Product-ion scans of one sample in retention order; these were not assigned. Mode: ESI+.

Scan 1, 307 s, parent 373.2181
m/z (Th): 373.221 371.177 340.190 151.111 299.135 153.101 353.102 347.125 282.988 284.051 284.124 115.033 256.204 81.072 235.115 93.070 99.047 275.158
Relative: 100 12 9 8 8 8 7 7 7 6 6 6 6 6 6 6 6 6

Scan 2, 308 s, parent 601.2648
m/z (Th): 299.139 601.273 297.125 284.122 271.157 212.128 174.093 303.137 510.222 584.256 599.252 225.100 332.164 191.108 302.124 190.108 240.127 290.151
Relative: 100 100 53 30 26 24 22 22 21 21 18 18 17 16 16 16 16 16

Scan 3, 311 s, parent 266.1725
m/z (Th): 205.137 223.094 143.094 258.113 218.106 233.091 225.110 182.973 138.132 177.122 200.987 219.134 181.014 86.977 233.193 166.051 244.982 255.017
Relative: 100 56 52 49 48 48 46 42 41 40 39 39 34 32 30 29 29 29

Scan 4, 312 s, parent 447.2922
m/z (Th): 447.291 261.115 382.966 151.107 179.107 130.053 227.125 99.046 365.102 445.228 307.001 375.070 195.136 234.116 123.081 360.916 137.130 205.128
Relative: 100 14 13 11 11 10 10 9 9 9 9 9 8 8 8 8 8 8

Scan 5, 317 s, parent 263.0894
m/z (Th): 263.091 245.079 213.966 245.044 210.110 138.125 198.992 97.067 98.976 158.108 165.161 167.040 220.113 198.118 178.121 184.069 221.059 226.087
Relative: 100 13 6 6 6 6 6 6 6 6 6 6 6 5 5 5 5 5

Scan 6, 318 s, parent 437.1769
m/z (Th): 437.179 377.159 271.094 378.173 189.059 157.111 364.280 194.966 424.291 320.992 352.084 194.128 373.249 121.103 259.108 298.934 299.365 131.087
Relative: 100 12 8 8 7 7 7 6 6 6 6 6 6 6 6 6 6 5

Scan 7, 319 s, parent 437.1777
m/z (Th): 437.177 377.167 83.037 271.089 291.112 257.116 324.809 186.991 317.138 213.095 414.143 95.051 123.121 350.824 193.097 311.182 135.117 179.065
Relative: 100 12 10 9 8 8 8 8 8 7 7 7 7 7 7 7 7 7

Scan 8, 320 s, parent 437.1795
m/z (Th): 437.177 377.158 435.233 166.064 138.065 215.183 129.070 237.019 229.016 180.036 203.108 383.458 266.076 317.139 375.114 149.017 264.101 285.101
Relative: 100 13 13 11 10 10 10 10 9 9 9 9 8 8 8 8 8 8

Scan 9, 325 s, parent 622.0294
m/z (Th): 622.029 540.004 477.989 413.979 558.022 331.954 475.988 290.926 289.943 393.970 455.982 349.960 248.914 243.938 288.934 478.998 373.960 186.963
Relative: 100 11 6 4 4 3 3 3 3 2 2 2 2 2 2 2 2 2

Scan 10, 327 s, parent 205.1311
m/z (Th): 205.133 178.121 180.025 129.944 178.084 197.978 138.114 197.132 135.081
Relative: 100 35 7 6 5 5 3 3 2

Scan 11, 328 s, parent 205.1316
m/z (Th): 205.134 178.119 122.073 188.080 111.055 187.031 152.989 138.124 183.022 186.132
Relative: 100 20 8 8 8 8 6 5 4 3

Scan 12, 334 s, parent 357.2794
m/z (Th): 159.119 135.121 105.072 300.168 339.274 135.081 313.112 85.029 164.149 93.071 171.083 159.079 174.082 190.128 201.165 236.153 107.086 163.159
Relative: 100 78 71 56 54 50 50 46 42 40 40 38 38 38 38 38 37 37

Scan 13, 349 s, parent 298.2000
m/z (Th): 256.195 182.121 298.204 165.094 257.196 183.103 136.111 206.124 95.084 214.869 211.170 239.163 283.036 221.153 238.180 86.094 283.169 224.146
Relative: 100 92 85 38 36 27 26 15 14 13 13 13 12 12 12 12 12 11

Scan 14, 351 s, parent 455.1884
m/z (Th): 455.191 133.101 395.171 167.086 168.093 91.055 118.084 434.220 152.065 79.057 335.140 105.069 394.114 116.073 453.303 93.071 287.068 271.250
Relative: 100 42 19 13 10 7 7 7 6 6 5 5 5 5 5 4 4 4

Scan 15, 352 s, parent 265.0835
m/z (Th): 167.086 168.090 165.070 152.062 166.076
Relative: 100 15 14 10 3

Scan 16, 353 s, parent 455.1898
m/z (Th): 455.190 133.101 395.169 335.147 91.054 396.174 105.068 134.105 275.125 193.125 167.085 131.087 276.131 121.099 211.141 147.082 221.162 253.154
Relative: 100 24 11 7 5 4 4 3 3 2 2 2 2 2 2 2 1 1

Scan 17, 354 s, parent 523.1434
m/z (Th): 167.086 168.090 165.072 279.160 184.072 152.063 219.136 280.160 320.221 173.084 498.678 166.079
Relative: 100 18 11 8 7 5 5 4 4 4 3 3

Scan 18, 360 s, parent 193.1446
m/z (Th): 83.072 82.067 181.060 142.019 96.080 84.078 102.990 119.086 148.992 158.046 119.046 135.039 162.092 92.055 153.093 168.942 170.069 147.112
Relative: 100 30 23 22 18 18 15 14 13 13 12 12 10 10 10 10 10 10

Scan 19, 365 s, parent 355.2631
m/z (Th): 355.266 95.085 145.103 199.149 143.089 85.065 225.130 241.192 157.101 123.118 187.153 147.116 159.117 227.121 322.745 261.181 168.090 141.076
Relative: 100 13 12 12 11 11 11 11 11 10 10 10 10 10 9 9 8 8

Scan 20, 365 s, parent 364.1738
m/z (Th): 364.175 304.150 180.142 103.038 85.027 119.085 248.234 283.175 107.049 94.064 181.080 266.967 145.108 222.154 99.080 263.910 265.088 265.140
Relative: 100 18 12 12 11 10 10 9 8 8 7 7 7 7 7 7 7 7

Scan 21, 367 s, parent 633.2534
m/z (Th): 299.141 633.255 225.103 300.141 239.117 283.111 211.085 327.134 271.144 190.090 256.118 255.112 267.111 326.123 317.115 227.122 429.163 286.128
Relative: 100 87 20 12 12 12 11 9 9 8 8 8 8 8 7 7 7 7

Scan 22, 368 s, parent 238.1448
m/z (Th): 238.146 178.123 179.126 148.077 171.051 136.111 166.085 125.063 220.105 121.090 191.138 215.028 136.961 199.089 223.056 120.087 97.989 163.111
Relative: 100 86 12 11 9 9 7 6 6 6 6 6 5 5 5 5 5 5

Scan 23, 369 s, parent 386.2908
m/z (Th): 386.288 105.071 85.029 384.294 289.078 141.127 227.125 175.103 121.064 165.163 253.003 168.087 376.005 204.098 337.178 252.881 255.175 268.119
Relative: 100 51 38 16 13 11 10 10 10 9 9 9 9 9 9 8 8 8

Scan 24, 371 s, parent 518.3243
m/z (Th): 518.321 184.071 221.134 507.501 460.181 339.083 201.026 104.108 235.247 287.090 117.068 133.107 97.103 86.094 105.108 98.100 136.081 199.144
Relative: 100 47 20 17 17 16 16 15 14 14 13 13 12 11 11 11 11 11

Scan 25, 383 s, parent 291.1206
m/z (Th): 291.119 269.021 232.063 166.158 246.921 107.086 167.104 179.040 187.076 97.100 91.056 164.144 135.123 275.087 231.118 176.969 109.098 262.085
Relative: 100 14 12 12 12 11 11 11 11 10 10 10 9 9 8 7 4 4

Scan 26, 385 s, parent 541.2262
m/z (Th): 541.231 131.085 421.179 145.101 184.072 481.209 104.105 482.208 538.350 173.095 521.334 124.999 422.183 234.123 174.098 327.247 539.343 510.007
Relative: 100 23 22 20 19 16 13 13 12 11 10 7 6 6 6 6 6 5

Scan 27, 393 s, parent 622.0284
m/z (Th): 622.029 540.009 477.989 227.925 393.970 247.934 289.945 285.943 228.910 290.922 413.979 269.938 309.956 248.918 267.942 311.942 558.014 287.942
Relative: 100 11 5 3 3 3 3 3 2 2 2 2 2 2 2 2 2 2

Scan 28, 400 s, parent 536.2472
m/z (Th): 536.247 534.316 184.074 476.225 416.202 214.158 356.180 104.107 131.087 477.232 132.090 478.234 133.103 129.074 124.997 144.062 396.202 215.171
Relative: 100 19 16 7 6 6 6 6 6 5 4 3 2 2 2 1 1 1

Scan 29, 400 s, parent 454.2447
m/z (Th): 214.160 131.084 413.269 145.101 132.090 129.071 144.081 117.071 133.102 134.101 168.093 198.137 352.214 177.111 173.131 356.263 237.163 295.189
Relative: 100 20 18 16 16 15 14 14 11 11 10 9 9 8 8 8 7 7

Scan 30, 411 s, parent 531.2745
m/z (Th): 119.085 120.089 531.276 133.065 263.130 135.080 397.202 118.086
Relative: 100 17 13 12 9 4 3 3

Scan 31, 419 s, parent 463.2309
m/z (Th): 287.203 191.103 217.122 245.153 288.210 285.288 211.962 155.088 418.188 218.124 119.074 219.096 330.043 400.181 417.077 149.059 163.079 269.195
Relative: 100 67 41 30 24 24 18 16 16 15 14 14 14 14 14 14 14 14

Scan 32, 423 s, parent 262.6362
m/z (Th): 184.074 210.965 125.138 244.130 224.117 245.194 252.963 161.008 203.185 258.037 254.132 208.002 201.108 77.882 187.098 188.116 133.066 169.096
Relative: 100 63 60 55 54 48 47 45 35 35 33 32 30 26 26 26 24 15

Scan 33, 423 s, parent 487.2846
m/z (Th): 431.220 104.108 146.981 285.244 86.097 450.299 162.946 432.221 184.072 457.748 445.277 484.348 409.166 485.239 136.928 447.180 408.187 125.134
Relative: 100 81 27 21 19 15 13 13 11 9 8 7 6 6 5 5 4 4

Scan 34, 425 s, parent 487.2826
m/z (Th): 104.108 431.215 285.244 184.070 432.217 445.275 259.246 86.095 105.113 325.127 141.020 146.982 156.996 404.226 130.073 168.929 227.173 165.169
Relative: 100 62 53 36 27 22 12 10 10 9 9 9 8 8 8 8 8 8

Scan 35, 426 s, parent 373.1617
m/z (Th): 149.060 373.165 85.030 371.212 313.143 371.297 357.286 371.322 263.240 143.084 150.104 265.206 270.084 83.022 83.088 316.143 366.723 135.080
Relative: 100 95 49 26 25 23 21 17 16 16 16 16 16 15 15 15 14 14

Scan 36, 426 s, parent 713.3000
m/z (Th): 713.299 653.278 533.237 593.271 143.086 183.118 272.176 181.102 169.106 129.100 155.084 365.200 618.142 293.151 565.219 197.143 203.156 213.160
Relative: 100 22 20 16 15 13 11 10 9 8 8 8 8 8 8 8 8 8

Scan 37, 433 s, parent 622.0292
m/z (Th): 622.029 540.005 245.936 393.978 477.988 290.927 227.922 104.108 455.980 247.932 331.953 250.909 270.921 248.915 564.301 269.934 287.950 351.958
Relative: 100 10 5 5 5 4 4 4 4 3 3 3 2 2 2 2 2 2

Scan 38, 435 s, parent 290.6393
m/z (Th): 104.107 240.101 162.948 265.132 125.003 171.099 221.157 184.073 130.026 82.946 118.916 130.075 130.999 87.094 170.044 212.101 131.087 192.957
Relative: 100 88 83 70 60 46 46 45 39 32 32 32 29 28 28 28 27 27

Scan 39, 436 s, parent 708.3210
m/z (Th): 708.323 184.074 266.188 648.304 588.276 185.078 649.299 528.260 184.121 690.336 105.071 468.246 650.310 530.266 648.246 408.210 104.107 169.104
Relative: 100 40 25 23 14 14 11 9 8 6 6 5 5 5 5 5 4 4

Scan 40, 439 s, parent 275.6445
m/z (Th): 184.073 240.103 83.086 256.004 86.098 104.106 274.022 154.941 95.085 97.099 162.945 214.948 184.987 144.054 237.993 166.063 206.046 252.956
Relative: 100 99 75 73 65 53 50 43 39 37 36 36 35 34 34 32 32 31

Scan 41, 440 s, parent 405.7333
m/z (Th): 184.073 276.147 104.108 335.150 317.141 228.978 353.159 267.141 87.101 162.945 224.100 145.104 118.923 266.737 161.914 321.116 364.152 151.923
Relative: 100 99 48 43 32 29 29 25 24 19 18 16 16 15 14 14 14 14

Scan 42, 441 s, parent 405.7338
m/z (Th): 184.076 335.150 405.733 353.159 276.145 104.105 381.165 317.146 150.034 112.991 162.944 240.104 353.118 249.838 296.129 87.100 266.838 349.281
Relative: 100 96 46 38 37 34 33 31 28 25 24 24 23 20 20 19 18 18

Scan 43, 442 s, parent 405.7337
m/z (Th): 346.204 335.155 353.165 317.150 403.243 104.106 125.001 208.133 276.148 354.170 236.990 355.233 275.872 336.149 363.149 381.154 384.272 111.041
Relative: 100 85 83 77 68 60 60 56 56 51 48 47 42 39 39 38 37 33

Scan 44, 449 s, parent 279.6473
m/z (Th): 240.101 184.073 125.000 86.097 181.025 104.108 162.947 112.991 136.931 166.061 271.142 228.975 154.940 250.109 139.032 118.920 131.001 180.957
Relative: 100 80 45 36 21 19 16 15 14 14 12 10 10 9 8 8 8 8

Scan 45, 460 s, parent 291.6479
m/z (Th): 184.074 104.106 136.931 162.948 180.956 240.101 112.991 125.000 79.054 81.071 118.920 86.097 210.962 91.052 133.102 203.176 193.960 263.095
Relative: 100 79 57 52 47 45 44 34 34 32 28 23 20 19 18 17 15 15

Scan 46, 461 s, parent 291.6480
m/z (Th): 104.108 184.076 240.103 136.932 125.001 91.057 275.274 259.155 130.999 149.104 113.133 109.064 167.046 283.140 198.965 105.111 156.948 129.071
Relative: 100 63 52 34 29 29 29 27 25 25 23 22 21 21 21 20 20 19

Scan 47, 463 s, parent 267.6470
m/z (Th): 184.074 240.100 125.001 118.919 86.094 136.931 180.956 162.950 198.971 166.065 185.081 139.032 172.955 104.106 210.093 210.967 123.114 258.038
Relative: 100 56 32 18 16 14 13 9 7 7 7 6 6 5 5 5 5 4

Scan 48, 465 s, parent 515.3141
m/z (Th): 184.073 515.314 313.273 146.982 104.106 459.248 86.096 125.000 468.368 512.353 314.276 513.352 469.368 502.330 240.098 470.360 409.289 185.098
Relative: 100 49 46 43 38 35 24 15 12 11 9 7 6 5 5 4 4 4

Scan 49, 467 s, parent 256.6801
m/z (Th): 127.034 85.102 186.108 129.037 230.097 149.096 248.180 195.131 244.146 183.087 211.210 255.144 197.122 192.157 209.106 233.088 107.068 214.956
Relative: 100 71 68 34 33 30 30 27 26 23 23 22 21 19 19 19 18 17

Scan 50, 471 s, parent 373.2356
m/z (Th): 373.232 131.086 312.217 253.190 105.071 187.108 286.009 149.132 216.982 109.062 161.133 337.199 144.095 170.155 185.064 95.082 298.187 186.097
Relative: 100 7 6 6 6 6 6 6 6 5 5 5 5 5 5 5 5 5

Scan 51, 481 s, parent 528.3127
m/z (Th): 184.074 528.310 387.288 525.359 104.105 86.095 147.117 475.215 369.966 293.155 186.074 240.029 199.040 345.112 400.212 464.212 173.135 395.349
Relative: 100 77 52 37 36 35 31 24 22 20 19 19 19 19 19 19 19 17

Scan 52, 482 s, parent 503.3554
m/z (Th): 503.355 459.250 339.284 460.251 184.078 475.222 441.250 120.965 485.766 368.686 293.099 104.105 420.137 476.776 459.180 163.156 442.230 369.229
Relative: 100 6 3 2 2 2 1 1 1 1 1 1 1 1 1 1 1 1

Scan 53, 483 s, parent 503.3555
m/z (Th): 503.356 459.249 339.292 195.002 184.072 441.243 120.968 104.108 124.999 289.179 331.204 487.300 140.071 487.750 163.154 253.110 363.286 173.022
Relative: 100 6 4 2 2 2 1 1 1 1 1 1 1 1 1 1 1 1

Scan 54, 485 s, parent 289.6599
m/z (Th): 240.102 184.073 256.004 125.000 265.255 104.106 270.164 272.986 79.054 281.161 136.932 81.070 162.948 274.019 121.103 214.941 240.046 288.144
Relative: 100 67 57 28 24 24 21 19 19 16 15 15 15 14 14 13 13 13

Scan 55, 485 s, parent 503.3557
m/z (Th): 503.356 445.270 104.106 446.270 184.076 146.980 501.832 164.997 383.232 447.284 105.109 86.095 132.083 444.251 125.002 213.046 225.162 425.172
Relative: 100 33 19 8 3 3 2 2 2 1 1 1 1 1 1 1 1 1

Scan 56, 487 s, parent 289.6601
m/z (Th): 240.101 184.077 196.930 256.004 86.097 237.990 274.021 223.998 131.005 265.253 279.138 281.155 158.043 185.081 272.983 280.135 136.932 112.995
Relative: 100 53 31 31 30 29 26 23 22 20 19 19 17 17 17 16 16 16

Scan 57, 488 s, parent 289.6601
m/z (Th): 184.074 104.108 240.102 256.004 81.070 180.959 256.024 112.991 93.071 237.993 277.156 86.094 136.930 181.027 125.000 269.974 136.045 252.953
Relative: 100 77 64 47 37 37 34 33 30 30 30 27 25 25 23 23 21 21

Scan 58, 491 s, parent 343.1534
m/z (Th): 163.076 105.033 164.080
Relative: 100 48 12

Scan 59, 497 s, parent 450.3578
m/z (Th): 450.362 85.028 119.088 184.074 107.085 95.082 273.220 263.240 309.258 123.118 87.038 391.184 448.267 168.928 86.030 118.083 169.132 163.149
Relative: 100 10 8 7 7 7 6 5 5 5 5 4 4 4 4 4 4 4

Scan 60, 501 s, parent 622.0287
m/z (Th): 622.031 184.073 540.012 477.987 228.910 287.952 309.950 274.930 285.952 331.950 269.933 329.959 210.919 455.981 415.966 393.987 229.919 558.019
Relative: 100 11 9 6 5 4 3 3 3 3 3 3 3 2 2 2 2 2

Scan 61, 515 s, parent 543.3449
m/z (Th): 341.307 146.982 543.346 487.279 86.097 104.106 342.309 240.100 184.075 488.280 162.947 81.069 85.103 285.281 513.813 115.112 164.992 498.480
Relative: 100 91 90 67 33 17 17 16 16 15 8 5 5 5 5 5 4 4

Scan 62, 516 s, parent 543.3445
m/z (Th): 146.982 543.346 341.306 487.280 104.107 86.096 240.098 342.306 488.287 285.279 164.992 109.100 162.948 184.076 397.231 97.102 524.382 83.087
Relative: 100 89 88 79 22 16 13 13 10 7 6 6 5 5 3 3 3 3

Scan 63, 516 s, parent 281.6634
m/z (Th): 240.100 184.074 162.948 125.002 136.931 86.098 181.022 104.109 167.046 154.941 118.921 135.928 83.089 180.957 269.181 124.121 157.017 167.151
Relative: 100 73 29 22 20 17 17 15 11 11 10 10 10 9 8 7 7 7

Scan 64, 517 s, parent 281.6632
m/z (Th): 240.100 184.076 97.062 241.104 81.069 219.056 148.816 249.154 183.167 104.101 111.081 166.066 190.960 261.144 85.103 135.926 154.940 255.997
Relative: 100 37 30 17 16 16 15 15 15 14 13 13 13 13 13 12 12 12

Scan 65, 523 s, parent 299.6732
m/z (Th): 184.073 104.106 118.921 291.168 112.991 136.933 166.062 282.172 226.016 130.027 216.979 290.764 281.862 174.028 198.974 263.248 156.943 183.958
Relative: 100 47 40 40 33 27 27 19 16 12 11 11 11 11 11 11 11 11

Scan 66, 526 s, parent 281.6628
m/z (Th): 184.075 104.107 136.931 162.946 112.992 118.922 86.096 240.099 131.004 180.957 198.967 192.953 185.079 254.993 210.967 83.083 158.040 95.086
Relative: 100 90 73 48 45 38 37 35 33 30 26 24 22 21 20 15 15 15

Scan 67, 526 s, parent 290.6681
m/z (Th): 240.100 125.002 273.160 270.167 118.918 86.101 217.108 244.830 111.115 180.958 282.166 208.937 105.111 81.072 184.071 224.138 158.041 178.988
Relative: 100 74 60 58 54 46 45 45 44 44 43 42 41 40 38 38 37 37

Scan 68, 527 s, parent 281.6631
m/z (Th): 184.074 167.044 136.933 85.105 192.956 104.110 240.089 118.922 135.064 162.947 210.971 125.001 270.146 112.988 99.081 130.922 261.126 183.181
Relative: 100 70 58 37 36 33 22 21 20 19 19 17 17 16 16 15 15 14

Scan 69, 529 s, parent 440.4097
m/z (Th): 440.405 283.264 340.316 341.325 405.343 184.071 102.095 149.131 284.268 85.029 133.095 377.337 387.328 233.225 163.020 359.270 125.099 223.104
Relative: 100 57 55 27 25 24 16 14 13 13 11 11 10 10 10 10 9 8

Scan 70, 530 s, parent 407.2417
m/z (Th): 407.239 337.204 299.673 384.772 405.229 291.172 384.266 184.075 86.096 405.312 104.109 130.052 387.320 345.213 398.344 171.002 290.739 301.670
Relative: 100 18 17 11 11 8 7 6 6 5 5 5 5 5 4 4 4 4

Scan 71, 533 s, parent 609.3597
m/z (Th): 609.360 184.071 606.410 607.432 607.361 104.109 183.062 155.033 359.230 441.760 278.032 456.023 559.329 569.318 576.391 271.148 282.281 330.285
Relative: 100 15 8 4 4 3 3 2 2 2 2 2 2 2 2 2 2 2

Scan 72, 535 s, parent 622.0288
m/z (Th): 622.030 184.074 619.438 540.012 191.104 245.938 227.924 477.986 185.079 393.972 127.038 455.991 349.967 331.951 247.931 371.173 620.438 165.940
Relative: 100 13 12 7 6 4 4 4 4 4 4 4 3 3 3 3 3 3

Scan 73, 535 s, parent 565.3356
m/z (Th): 565.332 184.073 562.380 563.363 562.338 128.108 86.988 104.108 507.292 403.777 303.682 141.993 369.238 545.337 382.248 177.113 304.995 308.225
Relative: 100 7 5 5 4 4 3 3 3 3 3 3 2 2 2 2 2 2

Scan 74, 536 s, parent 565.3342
m/z (Th): 565.336 184.075 563.336 563.404 104.107 502.333 562.384 550.389 507.251 227.081 341.223 562.285 562.330 563.019 170.057 271.111 291.091 201.110
Relative: 100 7 5 5 5 5 4 4 4 4 4 3 3 3 3 3 3 2

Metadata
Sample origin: Homo sapiens
Acquired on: maXis 4G
Preparation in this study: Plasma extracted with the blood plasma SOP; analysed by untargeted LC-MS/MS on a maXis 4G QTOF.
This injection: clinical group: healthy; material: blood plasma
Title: Nobel twin study blood plasma
Tags: blood, serum, twins, NAFLD, Cirrhosis
Repository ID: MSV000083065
